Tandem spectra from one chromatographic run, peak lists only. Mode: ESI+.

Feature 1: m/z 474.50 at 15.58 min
471.2900(15.49%),469.2826(10.42%),469.1755(9.70%),468.3121(19.56%),468.1432(10.03%)
467.1378(29.59%),465.3175(18.79%),463.2695(18.03%),462.2436(11.41%),461.2429(16.03%)
459.2194(18.79%),457.2599(9.91%),454.1797(11.49%),453.2231(9.53%),453.1720(16.04%)
447.3091(11.92%),445.1212(32.57%),441.3216(10.28%),431.3066(11.17%),430.3021(33.69%)
430.0924(12.84%),429.3032(100.00%),429.0939(15.59%),342.0156(13.20%),341.0198(25.12%)
221.0816(13.71%),184.0750(14.64%),147.0673(10.26%)

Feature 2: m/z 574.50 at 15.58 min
572.2521(16.75%),570.3058(30.22%),569.2850(16.67%),567.3786(29.61%),567.1729(21.26%)
566.3765(100.00%),566.2855(15.62%),565.3580(39.21%),564.3616(92.48%),563.3090(54.00%)
561.3107(31.42%),560.3015(23.07%),559.2962(33.13%),557.2942(23.55%),555.3420(14.00%)
555.2352(19.14%),554.2602(17.77%),553.3660(15.15%),553.2979(15.28%),553.2560(31.79%)
552.2927(23.49%),551.2950(27.88%),551.1936(24.77%),543.2897(18.75%),541.3503(17.47%)
533.1308(13.70%),507.0886(33.54%),184.0716(17.29%)

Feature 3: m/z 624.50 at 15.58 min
620.4775(13.68%),619.4758(22.66%),619.3570(11.70%),616.4422(17.07%),616.1737(18.69%)
615.2668(11.69%),613.3185(21.40%),613.1796(19.85%),612.1724(75.59%),611.3649(14.18%)
611.1841(81.64%),610.1846(100.00%),609.3187(19.09%),607.3535(25.17%),607.3115(13.17%)
605.3542(20.86%),604.3383(37.13%),603.3364(28.56%),603.2565(10.78%),602.3110(20.02%)
427.3231(10.40%),357.0684(25.24%),356.0620(24.87%),355.0677(58.74%),298.2654(11.40%)
295.1041(10.72%),281.0483(14.76%),221.0833(25.42%)

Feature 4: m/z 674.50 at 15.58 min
671.2827(16.82%),670.4119(20.09%),669.3065(19.29%),666.4543(16.75%),666.3777(22.63%)
665.2744(19.37%),664.3172(15.37%),664.1540(22.62%),662.3084(19.92%),661.3446(28.37%)
660.3817(15.45%),660.3134(18.60%),659.3326(35.40%),658.3642(17.98%),657.3412(28.20%)
656.2967(15.93%),653.3428(29.44%),652.3226(53.17%),617.3286(17.32%),493.2676(31.74%)
481.2969(23.99%),459.3563(37.65%),441.3430(23.18%),429.0934(36.40%),355.0708(18.92%)
341.0188(26.86%),298.2764(67.68%),280.2660(100.00%)

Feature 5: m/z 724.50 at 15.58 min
720.3410(71.14%),719.4102(38.04%),719.3575(53.52%),717.3239(37.99%),716.5066(39.92%)
716.3555(40.33%),715.2885(48.73%),714.3655(60.16%),713.3155(53.47%),713.0699(84.86%)
711.4157(46.68%),711.3564(50.98%),710.3785(100.00%),709.4363(46.48%),708.4233(66.55%)
707.4314(48.58%),707.3471(42.24%),707.1678(74.90%),705.3887(57.47%),705.1417(44.21%)
704.3538(42.04%),703.3656(75.44%),702.3752(70.70%),701.3595(59.91%),509.3242(60.21%)
429.1846(46.75%),425.1352(58.59%),298.2727(47.73%)

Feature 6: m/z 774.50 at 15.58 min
770.4759(11.41%),770.3193(20.89%),769.2958(80.32%),767.4207(11.36%),766.3546(10.42%)
765.3598(26.00%),764.3434(55.13%),763.4189(12.98%),762.5842(9.00%),761.2307(8.40%)
760.5821(27.54%),760.2186(10.05%),759.5624(49.19%),759.4269(9.48%),759.2224(11.72%)
758.5654(100.00%),758.2117(26.64%),756.3742(10.28%),754.4566(9.65%),730.3069(12.66%)
729.3081(29.83%),606.4474(8.38%),415.2156(16.16%),414.2152(80.76%),410.1626(9.07%)
409.1659(12.82%),398.2368(21.57%),184.0743(37.16%)

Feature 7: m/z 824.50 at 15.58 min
822.4484(34.57%),821.4118(41.94%),820.4273(80.81%),818.5843(26.78%),818.4945(29.66%)
815.4409(26.73%),811.6368(28.25%),810.6019(40.19%),810.3770(34.35%),808.8646(26.68%)
807.3959(25.22%),806.5404(25.07%),806.4500(75.63%),805.4955(25.12%),805.3392(53.03%)
804.5247(26.46%),804.4477(41.38%),803.5142(32.32%),803.4181(31.10%),801.3194(29.35%)
590.3932(33.06%),508.0953(25.78%),507.0842(37.65%),442.2539(30.54%),430.2351(25.95%)
429.2393(36.89%),425.1379(100.00%),414.2190(39.36%)

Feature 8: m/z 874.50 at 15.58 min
871.5244(64.55%),871.1448(74.46%),870.4741(58.06%),866.5561(90.14%),865.4457(64.50%)
865.3235(57.91%),863.3929(64.26%),860.4222(58.06%),859.2938(77.39%),858.1144(83.30%)
856.4419(76.81%),855.1178(57.57%),854.4550(77.20%),853.3956(70.75%),852.8810(64.26%)
851.8090(63.82%),841.3804(63.43%),720.3799(64.84%),662.4337(56.30%),658.4089(56.45%)
545.0546(100.00%),499.0547(58.98%),429.2425(59.13%),416.2181(69.53%),414.2098(67.09%)
398.2065(83.25%),376.2476(55.47%),120.0779(57.91%)

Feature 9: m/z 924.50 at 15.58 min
922.5339(76.95%),922.3967(44.34%),920.6036(49.80%),920.2935(45.95%),919.8601(56.10%)
918.4448(42.26%),917.9703(46.00%),914.5297(68.90%),914.4100(48.05%),914.1957(59.47%)
912.4937(53.56%),911.3601(60.99%),909.8970(41.89%),907.4293(49.80%),907.2205(38.11%)
906.3085(45.80%),900.7969(43.90%),888.2888(45.14%),702.3463(77.83%),676.4147(42.85%)
545.0498(89.01%),529.0721(45.39%),417.2265(49.27%),416.2126(100.00%),414.2169(63.43%)
248.1263(42.09%),136.0760(62.16%),120.0803(60.94%)

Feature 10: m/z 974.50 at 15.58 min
972.5318(95.02%),972.2256(55.47%),970.8738(54.93%),968.7988(41.48%),966.0670(46.97%)
965.5297(55.08%),965.3690(43.04%),963.5349(70.95%),963.2624(58.64%),960.7184(41.21%)
960.4930(54.93%),959.4949(39.33%),953.9967(46.75%),951.8455(42.92%),918.1540(55.86%)
704.3975(45.17%),703.3384(53.76%),702.3445(53.81%),684.3324(58.11%),556.2807(46.46%)
545.0551(63.62%),529.0718(39.36%),417.2203(38.77%),416.2173(100.00%),398.2035(40.50%)
248.1243(48.05%),120.0830(64.70%)

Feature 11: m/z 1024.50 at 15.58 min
1024.5087(21.35%),1021.7728(40.11%),1021.5190(38.53%),1018.4995(21.33%),1018.1429(22.24%)
1012.6502(23.83%),1012.3917(21.35%),1008.8312(28.86%),1008.0472(31.52%),1007.6600(21.25%)
1006.7565(22.90%),1003.6672(32.15%),1002.8065(26.22%),1001.8585(23.71%),1000.9756(24.51%)
702.3419(71.92%),684.3335(30.13%),545.0458(31.35%),416.2157(100.00%),398.1999(23.60%)
248.1210(26.71%),147.0767(22.49%),136.0740(24.76%)

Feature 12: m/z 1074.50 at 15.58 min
1069.5264(26.76%),1067.5801(26.61%),1065.6760(29.00%),1061.5790(27.76%),1060.1034(26.51%)
1058.3585(30.25%),1057.5245(29.05%),1055.9302(32.74%),1054.5830(27.78%),1053.0973(36.25%)
1051.9199(34.84%),1050.9198(29.03%),1030.4711(33.28%),740.2989(28.20%),702.3314(52.39%)
556.2754(28.15%),545.0488(30.57%),416.2136(100.00%),248.1245(35.91%)

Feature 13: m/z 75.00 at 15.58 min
73.0589(8.98%),70.0582(4.37%),69.0453(18.41%),61.0367(15.60%),60.0801(6.12%)
60.0486(6.61%),59.0491(100.00%),53.0393(7.68%),53.0001(10.72%),51.0223(6.77%)

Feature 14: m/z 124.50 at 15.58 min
122.0971(7.73%),121.0922(8.76%),121.0295(11.91%),119.0886(7.49%),118.0865(100.00%)
111.0933(3.33%),110.0637(8.02%),108.0810(5.94%),107.0727(3.27%),106.0665(3.60%)
93.0591(3.69%),91.0540(8.22%),79.0549(3.38%),78.0324(3.65%),77.0377(8.67%)
73.0661(9.25%),72.0815(5.95%),70.0646(6.92%),67.0454(4.14%),65.0382(14.98%)
60.0714(3.43%),60.0465(3.78%),59.0724(12.61%),59.0492(17.19%),58.0654(38.31%)
56.0495(4.28%),55.0551(4.25%),53.0413(4.62%)

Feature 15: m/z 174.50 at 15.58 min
170.0923(25.61%),163.0391(16.77%),162.1061(32.08%),159.1560(17.19%),159.1106(15.43%)
158.1537(74.32%),151.1053(27.81%),149.0225(100.00%),146.0816(16.97%),145.0629(16.41%)
136.1018(20.01%),136.0284(23.00%),135.1050(29.96%),135.0434(54.64%),134.0651(15.10%)
133.0656(18.03%),129.0608(15.42%),121.0256(13.85%),112.8960(15.03%),107.0489(17.75%)
105.0718(14.49%),103.0410(18.41%),102.0936(14.26%),91.0547(14.48%),84.9597(13.96%)
77.0403(18.20%),70.0681(14.78%),55.0561(15.00%)

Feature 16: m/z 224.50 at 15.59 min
221.1862(20.00%),220.1856(41.19%),217.1064(20.36%),214.2543(97.41%),214.0947(22.74%)
211.1743(26.05%),208.1663(19.36%),207.1675(31.10%),206.1614(18.82%),205.1589(97.95%)
193.1572(21.51%),177.1264(19.46%),177.0548(21.72%),173.0854(17.68%),165.0551(40.92%)
159.0641(18.01%),155.0740(17.71%),149.0241(100.00%),147.1208(28.00%),141.0025(20.79%)
133.1045(18.31%),119.0857(18.26%),107.0849(19.31%),95.0878(23.56%),93.0706(26.76%)
91.0549(21.75%),77.0403(18.49%),73.0661(19.49%)

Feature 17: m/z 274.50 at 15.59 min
270.2795(3.62%),266.1533(3.02%),262.2544(3.09%),257.2992(9.36%),256.3001(54.25%)
250.2551(3.33%),205.0856(9.48%),201.0466(7.94%),150.0268(11.27%),149.0229(100.00%)
144.1747(4.35%),121.0273(4.85%),57.0698(6.38%)

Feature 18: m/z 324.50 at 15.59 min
322.3171(8.65%),320.2839(13.22%),319.1875(10.14%),317.1207(11.36%),315.2300(14.03%)
315.1569(7.62%),314.3409(24.45%),313.3260(9.75%),312.3239(52.05%),308.2547(21.84%)
307.2495(100.00%),301.2140(7.75%),301.1275(11.32%),287.2084(13.72%),234.1528(10.44%)
209.1195(9.45%),199.1621(11.65%),175.1358(9.57%),174.9925(7.54%),173.1525(27.49%)
133.0956(7.54%),115.1114(16.67%),114.8932(10.94%),112.8947(14.27%),111.1147(7.26%)
98.9841(7.54%),59.0483(35.33%),57.0700(7.99%)

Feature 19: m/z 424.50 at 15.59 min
421.3173(8.39%),421.2375(7.51%),419.2217(6.08%),418.2723(6.33%),417.2622(27.10%)
416.3193(6.58%),416.2141(16.25%),415.3251(5.52%),415.2200(32.23%),414.2179(100.00%)
413.2657(12.12%),411.2901(5.66%),411.1692(3.57%),410.1675(5.76%),409.2821(11.43%)
409.1644(24.88%),407.2282(4.60%),401.2169(5.16%),393.2851(3.82%),391.2863(4.33%)
387.1875(6.70%),377.2606(8.04%),376.2600(22.69%),373.2777(7.90%),355.2628(6.00%)
257.0750(18.13%),147.0775(4.07%),119.0503(3.80%)

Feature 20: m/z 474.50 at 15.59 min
471.2808(11.90%),468.3105(13.01%),467.1290(39.26%),466.2904(11.29%),465.3122(10.72%)
465.2280(9.56%),461.2256(20.58%),459.2250(13.07%),457.2589(10.03%),455.3119(9.48%)
453.1723(10.20%),452.1856(10.37%),451.1639(11.85%),447.3156(10.33%),446.1173(16.38%)
445.1234(28.88%),431.3138(9.94%),430.3010(25.61%),429.3003(100.00%),429.0928(17.48%)
413.2702(8.86%),369.1199(12.04%),341.0204(26.93%),271.2183(9.46%),221.0827(11.18%)
221.0476(9.08%),184.0749(11.18%),147.0665(11.41%)

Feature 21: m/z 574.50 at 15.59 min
571.3312(27.71%),569.2924(30.91%),569.1905(20.74%),567.3911(38.40%),567.3196(32.13%)
566.3818(100.00%),565.3728(36.28%),565.3137(22.68%),564.3588(90.09%),563.3278(50.15%)
562.3325(36.30%),561.4788(18.21%),561.3112(48.88%),559.3091(33.08%),558.2704(23.00%)
557.3017(24.30%),557.2514(21.85%),556.4283(17.31%),556.2946(33.03%),555.2304(17.43%)
554.2786(18.65%),553.2928(29.83%),553.2457(44.12%),552.3478(17.94%),551.2894(50.78%)
533.1347(19.43%),507.0883(43.43%),297.1153(18.65%)

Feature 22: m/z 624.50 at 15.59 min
619.4837(19.35%),619.3911(19.03%),617.4680(14.77%),617.2504(11.22%),616.4416(22.84%)
616.1708(11.19%),615.4346(20.35%),614.1947(17.81%),613.2715(11.18%),613.1853(16.10%)
612.1821(44.85%),611.1871(64.65%),610.1828(100.00%),609.4513(14.31%),609.3799(12.27%)
607.3516(13.60%),607.2752(11.43%),606.3737(15.95%),605.3365(20.17%),604.3423(35.03%)
603.3270(28.12%),602.3246(11.05%),583.3370(11.51%),357.0659(11.47%),356.0693(22.58%)
355.0695(59.47%),281.0479(14.43%),221.0828(18.48%)

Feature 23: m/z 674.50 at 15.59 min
669.3334(39.18%),667.3201(31.30%),666.4130(29.42%),663.3412(25.46%),662.3958(25.54%)
662.2935(27.49%),661.3305(76.42%),660.3542(32.32%),659.3212(56.79%),658.3372(24.40%)
657.3619(41.94%),656.4227(22.55%),655.3787(39.82%),653.3307(64.36%),653.2280(27.20%)
652.3215(66.31%),493.2599(22.80%),459.3467(67.53%),442.3387(24.01%),441.3332(42.41%)
430.0855(23.00%),429.0906(52.83%),341.0195(35.25%),299.2780(35.62%),298.2767(97.27%)
281.2704(30.66%),280.2662(100.00%),165.0927(35.84%)

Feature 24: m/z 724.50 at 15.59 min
721.2092(31.47%),720.3979(34.94%),718.5759(27.91%),717.3768(27.88%),714.3007(31.30%)
713.3394(100.00%),711.4156(26.25%),711.3584(27.98%),710.3796(47.00%),709.4315(48.71%)
709.3192(36.69%),708.3928(41.94%),707.3144(27.69%),706.5247(24.22%),706.4070(36.35%)
705.4194(27.66%),704.3511(41.87%),702.3974(24.15%),702.3158(64.21%),701.3607(55.52%)
553.2535(39.79%),430.1796(35.08%),429.1823(29.96%),427.1389(25.66%),425.1451(40.55%)
398.2384(31.30%),298.2780(41.94%),280.2598(38.38%)

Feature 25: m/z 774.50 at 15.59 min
770.3105(21.78%),769.9435(8.62%),769.3016(53.37%),768.4278(7.60%),765.3557(19.69%)
764.3460(61.08%),763.4056(10.70%),762.5360(7.23%),762.4114(8.58%),761.2264(7.89%)
760.5851(30.30%),760.2212(10.31%),759.5737(37.16%),759.2275(14.81%),758.5717(100.00%)
758.2171(10.99%),757.2733(6.82%),755.2937(7.48%),752.3198(12.24%),737.4592(15.21%)
730.3007(7.75%),729.3207(30.96%),606.4487(7.38%),415.2194(18.02%),414.2184(64.79%)
409.1557(11.61%),398.2411(16.92%),184.0735(38.94%)

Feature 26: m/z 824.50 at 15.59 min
822.4343(34.69%),821.4383(61.04%),820.4415(100.00%),819.4702(41.19%),818.4529(45.53%)
817.3931(46.51%),815.4056(39.99%),811.5820(25.85%),811.4785(34.62%),811.3542(32.35%)
810.5953(32.15%),808.4222(23.66%),807.5136(34.33%),806.4764(34.40%),805.4608(26.78%)
804.4828(69.82%),804.3533(30.05%),803.3692(43.87%),802.9327(24.62%),589.4154(23.94%)
507.0884(28.15%),429.2359(40.82%),425.1399(58.64%),416.2150(26.17%),414.2091(26.20%)
413.2672(33.79%),184.0721(24.73%),120.0791(25.37%)

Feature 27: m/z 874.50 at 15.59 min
871.3422(69.73%),869.4078(49.51%),868.5169(44.78%),867.5599(44.51%),866.9278(59.33%)
866.5245(49.41%),864.4357(69.09%),862.9811(84.08%),862.7747(59.18%),859.7045(44.31%)
859.4843(44.41%),859.4139(49.46%),858.5341(71.88%),857.4982(68.95%),855.2078(58.94%)
854.5287(59.38%),853.4096(51.81%),844.1906(43.90%),736.3660(41.33%),702.3712(40.04%)
676.3911(43.68%),545.0401(61.08%),429.2432(41.94%),416.2158(100.00%),414.2148(89.55%)
248.1220(57.23%),159.0908(55.47%),120.0795(43.65%)

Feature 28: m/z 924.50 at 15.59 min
921.7823(32.40%),921.1185(47.92%),919.7853(25.76%),918.1954(23.35%),917.7820(28.30%)
917.4698(28.37%),915.7864(46.26%),915.2733(41.11%),913.4081(67.33%),912.4880(27.10%)
910.6799(29.57%),909.5243(48.85%),907.2844(33.25%),906.9248(65.77%),906.5306(25.59%)
905.6439(25.76%),903.3784(25.54%),750.3737(23.38%),692.3875(27.00%),680.3876(28.81%)
546.0534(33.96%),545.0451(100.00%),529.0731(27.49%),515.0448(53.47%),416.2096(49.00%)
414.2143(31.42%),398.1996(25.59%),120.0819(31.98%)

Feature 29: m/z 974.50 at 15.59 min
972.6537(37.19%),972.3891(37.19%),972.0465(41.29%),971.3214(41.17%),970.8749(68.05%)
969.4348(45.24%),968.8299(57.38%),968.5099(67.75%),963.7202(49.07%),962.6536(43.19%)
960.1589(45.21%),926.5219(36.02%),756.3595(36.17%),702.3442(82.40%),694.3656(45.21%)
645.3089(48.61%),545.0617(77.34%),416.2150(100.00%),398.1950(50.12%),248.1259(53.19%)
136.0744(37.88%),120.0796(84.21%)

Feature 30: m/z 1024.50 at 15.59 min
1022.9515(39.11%),1022.7984(22.00%),1022.6133(22.00%),1021.9969(31.05%),1021.8809(22.11%)
1021.5054(23.99%),1020.5121(27.20%),1019.6511(21.96%),1017.2180(31.96%),1016.4145(25.10%)
1014.9839(23.90%),1012.8074(28.05%),1012.6494(25.88%),1012.1547(25.85%),1009.0744(25.83%)
1007.4781(23.86%),1002.8691(38.92%),703.3441(28.39%),702.3392(50.10%),416.2125(100.00%)
398.1993(29.52%),248.1197(27.76%),147.0746(23.30%),136.0748(25.00%),120.0796(23.14%)

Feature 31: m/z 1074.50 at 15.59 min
1072.6620(32.28%),1072.0977(20.29%),1070.6819(21.31%),1070.6035(30.83%),1064.8740(21.25%)
1064.5739(43.90%),1062.6377(25.98%),1059.5027(37.82%),1059.0814(28.49%),1054.6326(22.53%)
1053.9227(24.76%),1053.1942(26.00%),1051.6870(21.24%),1048.3302(23.44%),703.3447(21.17%)
556.2702(28.47%),416.2148(100.00%),398.1901(24.05%),288.1585(20.97%),248.1281(23.03%)

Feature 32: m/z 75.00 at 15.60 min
72.0806(4.50%),70.0593(7.76%),69.0451(15.54%),67.0533(5.43%),61.0337(6.77%)
60.0808(6.24%),60.0498(5.26%),59.0499(100.00%),56.0491(3.00%),55.0551(3.48%)
54.0065(5.87%),53.0395(9.24%),53.0015(7.29%)

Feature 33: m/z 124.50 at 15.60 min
122.0967(9.48%),121.0908(14.81%),121.0325(21.59%),120.0795(9.42%),120.0596(6.73%)
118.0874(100.00%),109.0115(8.12%),107.0744(5.91%),106.0642(9.67%),100.0800(8.23%)
94.0663(8.73%),93.0626(10.25%),91.0559(14.07%),84.9607(10.56%),81.0630(5.87%)
80.0514(9.52%),79.0547(16.02%),77.0387(15.10%),73.0661(19.95%),72.0792(8.70%)
70.0660(10.63%),65.0398(18.68%),59.0736(29.35%),59.0503(45.85%),58.0658(77.29%)
57.0682(6.18%),56.0497(6.10%),55.0534(9.09%)

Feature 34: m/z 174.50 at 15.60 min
163.0419(30.32%),158.1537(100.00%),152.1445(27.51%),149.0228(88.82%),147.1120(18.51%)
136.1013(22.69%),135.0967(20.06%),135.0462(28.49%),133.0673(21.64%),131.0890(24.00%)
129.0641(21.25%),121.0308(19.75%),117.0681(24.04%),115.0559(21.58%),112.8952(22.19%)
107.0874(27.54%),107.0488(47.83%),105.0698(48.00%),102.0913(18.21%),93.0657(29.83%)
91.0543(20.59%),84.9601(17.93%),81.0728(18.82%),79.0524(21.95%),77.0391(39.65%)
73.0660(27.10%),65.0403(32.40%),59.0485(26.56%)

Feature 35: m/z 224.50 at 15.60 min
222.1077(19.32%),220.1771(21.91%),219.1774(22.30%),217.1145(16.98%),214.2514(83.94%)
214.0940(15.62%),207.1700(25.51%),206.1618(14.51%),205.1590(100.00%),195.1119(12.71%)
189.1614(12.95%),188.1114(15.33%),177.1255(21.98%),165.0548(35.64%),159.0647(29.44%)
153.0904(12.78%),149.0220(83.25%),140.9988(15.08%),133.1001(15.67%),129.0659(14.05%)
128.0598(13.96%),121.0627(13.31%),95.0842(20.00%),93.0681(33.76%),91.0526(12.71%)
73.0636(15.66%),67.0523(15.26%),57.0698(13.83%)

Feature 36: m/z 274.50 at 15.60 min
262.2527(3.64%),257.3008(12.32%),256.2983(48.32%),256.2239(3.01%),205.0854(5.41%)
201.0495(5.30%),150.0246(11.05%),149.0218(100.00%),121.0270(3.22%),57.0685(6.36%)

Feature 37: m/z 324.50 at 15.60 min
322.3099(9.17%),318.2781(11.27%),317.1185(17.44%),314.3415(23.57%),313.3358(18.09%)
313.1146(12.26%),312.3251(51.22%),311.2149(10.46%),311.1455(12.96%),309.2470(10.05%)
308.2535(26.68%),307.2476(100.00%),305.1654(9.27%),303.2158(10.58%),303.1302(9.21%)
301.1451(13.11%),297.1543(9.50%),279.2209(8.83%),209.1821(10.90%),199.1715(10.34%)
173.1513(36.57%),131.0842(9.09%),117.0881(9.27%),115.1091(27.22%),112.8948(18.90%)
98.9831(8.92%),59.0477(39.01%),57.0688(11.73%)

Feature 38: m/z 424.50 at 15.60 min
422.3171(6.70%),421.3200(12.14%),421.2522(7.65%),419.2224(8.66%),418.2705(8.17%)
417.2614(25.54%),416.2175(14.69%),415.2162(43.07%),414.2163(100.00%),413.2689(12.90%)
412.2798(4.82%),411.2946(9.61%),411.1540(4.99%),410.2979(4.14%),410.1675(9.83%)
409.2719(12.88%),409.1620(23.96%),408.2542(4.33%),407.1683(6.47%),405.2036(4.49%)
391.2804(8.73%),387.1905(9.58%),377.2631(4.65%),376.2584(28.69%),373.2777(6.83%)
267.1228(5.02%),257.0730(23.35%),185.1151(9.90%)

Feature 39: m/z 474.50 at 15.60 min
471.2829(16.15%),469.3055(13.10%),468.3114(18.30%),468.1411(20.07%),467.1355(72.27%)
466.3027(14.55%),465.3174(18.93%),463.2402(17.55%),461.2359(22.73%),459.2109(12.96%)
455.3132(14.18%),453.2210(15.21%),453.1674(15.48%),451.1695(23.13%),446.1225(14.06%)
445.1221(26.51%),430.3053(33.52%),430.0915(14.50%),429.2999(100.00%),429.1826(11.80%)
429.0875(24.76%),413.2678(12.09%),369.1219(14.51%),341.0189(29.52%),221.0839(13.17%)
189.1631(12.41%),184.0748(18.03%),147.0669(12.04%)

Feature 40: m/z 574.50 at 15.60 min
571.3521(13.68%),571.3027(28.98%),569.2849(18.25%),567.3846(34.25%),566.3746(84.38%)
565.3660(41.21%),564.3575(100.00%),563.3589(16.71%),563.3049(25.05%),561.3217(16.69%)
559.3597(18.13%),559.2936(43.12%),558.2632(18.10%),557.2780(24.91%),555.1489(13.49%)
554.3116(18.73%),553.2466(31.54%),551.3013(45.85%),551.2133(26.27%),546.3311(15.70%)
533.1426(19.91%),527.2859(13.22%),525.2542(19.73%),507.0915(33.81%),371.3309(13.45%)
221.0802(13.28%),114.8950(14.05%),112.8956(13.55%)

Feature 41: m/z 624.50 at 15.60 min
621.3403(10.75%),619.4773(24.27%),619.3808(18.71%),618.2738(11.11%),617.4640(25.02%)
616.4512(15.09%),616.1774(17.85%),615.4295(13.46%),615.2970(17.08%),614.3450(13.05%)
614.1898(15.06%),613.3005(15.86%),613.1802(13.88%),612.1887(40.99%),611.1868(65.04%)
610.1876(100.00%),609.3494(20.10%),607.3621(16.16%),605.3333(15.33%),604.3428(27.93%)
603.3384(18.88%),602.3221(18.85%),395.3236(10.78%),356.0657(29.88%),355.0677(67.43%)
281.0548(10.73%),267.0007(10.96%),221.0848(23.18%)

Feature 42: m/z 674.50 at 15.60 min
671.3406(17.53%),671.2419(25.85%),668.3612(27.78%),667.3466(25.20%),666.4016(30.03%)
664.4151(20.87%),663.4247(18.10%),663.3588(20.28%),663.2876(30.74%),662.3321(39.16%)
661.3103(29.91%),660.3224(30.62%),659.3120(86.72%),657.3278(28.47%),654.4063(33.28%)
653.3067(23.62%),652.3265(65.53%),528.5681(16.82%),517.3261(28.22%),493.2539(18.64%)
459.3456(45.39%),441.3356(25.61%),429.0945(39.40%),341.0136(21.53%),298.2746(65.28%)
281.2660(18.81%),280.2639(100.00%),165.0915(25.07%)

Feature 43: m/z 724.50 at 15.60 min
714.4063(43.16%),713.4846(37.92%),713.3572(54.93%),711.3730(61.77%),711.2775(33.13%)
710.4341(33.35%),710.3734(52.39%),709.3591(37.82%),708.4012(100.00%),707.4986(33.03%)
707.1314(33.03%),705.3656(35.57%),704.3552(38.01%),704.2385(28.49%),702.3486(23.74%)
702.2617(28.22%),701.3621(51.95%),615.3793(48.44%),553.2607(25.24%),493.2967(27.59%)
429.1820(44.29%),425.1558(27.59%),401.3396(28.56%),398.2337(28.52%),383.3284(27.98%)
298.2675(27.66%),280.2584(52.44%),184.0703(29.13%)

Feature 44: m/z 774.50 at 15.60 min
772.3112(12.88%),770.2970(29.20%),769.2942(62.79%),766.3755(12.32%),765.3444(31.01%)
764.4548(11.40%),764.3444(60.21%),761.5891(25.61%),761.2210(14.22%),760.5735(30.88%)
760.2090(17.03%),759.5694(56.10%),759.2296(22.39%),758.5629(100.00%),758.2211(36.65%)
756.3817(9.40%),753.2079(9.38%),751.4210(10.83%),730.3231(22.33%),729.3044(46.78%)
606.4576(13.60%),425.1383(9.23%),415.2213(14.43%),414.2104(71.97%),409.1571(15.03%)
398.2376(15.84%),394.2849(9.56%),184.0710(59.18%)

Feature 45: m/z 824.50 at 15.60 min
822.5481(33.64%),822.4597(25.61%),822.4286(22.28%),821.4135(49.39%),820.4376(100.00%)
819.4872(19.96%),818.4744(23.83%),815.2886(20.53%),810.6271(17.43%),810.4024(28.44%)
809.6158(20.61%),808.5491(18.87%),808.3895(18.98%),807.4632(24.57%),805.4496(26.10%)
804.4373(22.11%),801.4807(17.33%),801.3301(17.30%),727.0757(17.90%),633.3187(18.09%)
589.4094(15.49%),529.0645(17.29%),507.0966(25.10%),429.2373(15.59%),425.1411(24.08%)
415.2230(17.05%),413.2672(17.02%),120.0773(16.86%)

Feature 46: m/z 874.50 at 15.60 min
872.4947(40.31%),871.4799(42.65%),870.4243(32.30%),870.3561(46.75%),869.4715(32.30%)
865.2474(40.14%),864.2397(38.35%),862.5471(44.09%),862.4477(50.44%),862.2674(36.06%)
861.4392(54.49%),860.5271(44.04%),859.4551(48.12%),858.3820(39.99%),857.5009(36.16%)
857.2996(100.00%),856.9875(36.01%),856.4839(39.94%),797.4197(34.96%),792.3448(34.57%)
664.4260(38.70%),618.4462(32.45%),584.4968(36.30%),546.0458(35.30%),545.0487(43.43%)
429.2375(34.20%),416.2153(44.82%),414.2228(44.70%)

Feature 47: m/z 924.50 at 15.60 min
922.0114(69.48%),918.2491(48.80%),917.5032(70.90%),916.9180(48.41%),915.6983(48.39%)
914.4398(48.34%),914.1745(52.25%),913.4700(55.96%),912.8518(50.59%),911.3234(76.32%)
908.2430(48.19%),906.2742(74.76%),905.5328(44.41%),903.6561(48.07%),902.6632(44.34%)
786.2759(37.94%),756.3282(40.92%),703.3627(41.14%),702.3533(44.24%),636.4108(40.72%)
545.0485(62.35%),529.0814(51.12%),527.2739(38.23%),416.2194(100.00%),414.2154(40.36%)
398.2042(41.94%),136.0789(45.65%),120.0810(47.63%)

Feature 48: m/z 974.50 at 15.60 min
972.4656(29.98%),972.3307(47.24%),972.2773(28.52%),972.1569(28.74%),971.0829(48.29%)
970.5930(31.32%),970.4976(42.70%),968.1923(33.98%),967.4419(31.15%),961.3246(33.86%)
960.7073(28.22%),956.5288(26.90%),916.1556(38.75%),902.1890(35.72%),702.3409(40.09%)
545.0417(56.64%),544.2707(36.30%),529.0710(30.54%),416.2089(100.00%),288.1555(27.15%)
248.1263(27.42%),120.0807(30.71%)

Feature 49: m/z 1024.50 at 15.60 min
1022.1464(22.34%),1021.6603(22.41%),1018.4169(29.61%),1017.4355(28.59%),1016.6606(33.89%)
1013.8423(32.10%),1012.8634(25.90%),1010.7001(22.29%),1010.1762(21.42%),1009.5294(37.18%)
1008.8318(21.37%),1008.6396(21.33%),1007.6041(20.53%),1006.7936(20.40%),1006.5900(24.11%)
702.3392(49.02%),545.0485(26.17%),417.2127(29.91%),416.2108(100.00%),248.1225(26.95%)
147.0749(20.43%),120.0797(34.28%)

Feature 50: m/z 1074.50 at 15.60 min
1070.7638(26.17%),1069.6495(32.18%),1068.9299(29.71%),1067.7084(24.74%),1066.4368(34.74%)
1062.5326(31.01%),1061.9987(34.59%),1059.7097(24.65%),1058.8184(28.42%),1057.2240(42.09%)
1056.4409(33.42%),1055.4619(32.10%),1055.2463(31.98%),1053.5568(25.95%),1051.3339(41.92%)
1044.5227(26.90%),1037.6018(29.49%),703.3506(25.17%),702.3323(44.34%),684.3369(31.74%)
417.2111(24.34%),416.2125(100.00%),288.1545(34.23%)

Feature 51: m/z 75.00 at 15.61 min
73.0854(3.79%),72.0815(5.69%),70.0652(7.97%),69.0441(18.13%),61.0357(12.19%)
60.0817(5.64%),60.0518(5.40%),59.0496(100.00%),58.9933(8.87%),58.0316(6.88%)
53.0392(5.68%),53.0038(10.16%)

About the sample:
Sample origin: Homo sapiens
MS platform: TripleTOF 5600+
Study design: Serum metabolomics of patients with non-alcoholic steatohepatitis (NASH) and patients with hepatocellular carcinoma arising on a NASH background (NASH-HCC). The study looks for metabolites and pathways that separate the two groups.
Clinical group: NASH without carcinoma
Method: SWATH positive mode
Material: serum
Data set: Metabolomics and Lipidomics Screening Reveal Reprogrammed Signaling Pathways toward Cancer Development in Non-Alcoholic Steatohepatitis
